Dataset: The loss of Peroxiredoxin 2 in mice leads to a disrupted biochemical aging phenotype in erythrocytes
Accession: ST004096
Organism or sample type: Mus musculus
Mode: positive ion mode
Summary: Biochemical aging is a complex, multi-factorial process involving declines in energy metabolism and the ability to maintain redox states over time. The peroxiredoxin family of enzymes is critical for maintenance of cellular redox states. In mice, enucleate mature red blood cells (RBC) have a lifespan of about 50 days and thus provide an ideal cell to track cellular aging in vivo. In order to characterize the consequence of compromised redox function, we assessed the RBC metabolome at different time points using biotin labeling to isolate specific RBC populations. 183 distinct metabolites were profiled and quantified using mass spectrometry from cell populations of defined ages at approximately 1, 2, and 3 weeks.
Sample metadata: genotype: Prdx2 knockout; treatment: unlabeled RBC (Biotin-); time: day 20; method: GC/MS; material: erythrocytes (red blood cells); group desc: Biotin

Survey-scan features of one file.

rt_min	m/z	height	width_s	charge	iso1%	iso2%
16.67	72.3	2.6e5	3	-	-	-
16.67	205.9	1.9e5	2	-	-	-
16.67	132.5	1.0e5	3	-	-	-
16.67	342.9	9.6e4	2	-	-	-
16.67	105.1	7.1e4	1	-	-	-
16.67	279.1	7.0e4	1	-	-	-
16.68	77.1	7.2e4	4	-	-	-
16.69	326.0	8.6e4	3	-	-	-
16.69	119.1	7.6e4	1	-	-	-
16.69	284.2	9.9e4	1	-	-	-
16.69	430.2	9.5e4	4	-	-	-
16.69	149.1	9.2e4	6	-	-	-
16.69	414.8	7.0e4	3	-	-	-
16.70	280.3	1.4e5	2	-	-	-
16.70	266.2	6.7e4	2	-	-	-
16.70	97.4	6.6e4	1	-	-	-
16.70	205.9	2.5e5	4	-	-	-
16.70	163.3	1.0e5	1	-	-	-
16.71	176.8	1.0e5	1	-	-	-
16.72	204.9	1.3e5	2	-	-	-
16.72	135.0	1.3e5	2	-	-	-
16.72	195.1	7.4e4	7	-	-	-
16.73	72.2	1.8e5	1	-	-	-
16.73	356.2	7.4e4	2	-	-	-
16.73	119.1	9.1e4	2	-	-	-
16.74	266.2	8.4e4	2	-	-	-
16.74	133.9	8.5e4	1	-	-	-
16.74	295.2	7.8e4	2	-	-	-
16.74	115.1	7.4e4	3	-	-	-
16.75	324.8	1.2e5	3	-	-	-
16.76	415.0	1.0e5	1	-	-	-
16.76	77.0	8.7e4	1	-	-	-
16.76	428.9	8.0e4	1	-	-	-
16.76	179.1	6.4e4	1	-	-	-
16.77	280.7	2.7e5	1	-	-	-
16.77	146.0	8.8e4	2	-	-	-
16.77	280.0	1.0e5	6	-	-	-
16.77	134.0	9.6e4	2	-	-	-
16.77	95.4	9.0e4	2	-	-	-
16.77	431.1	7.0e4	2	1	31	-
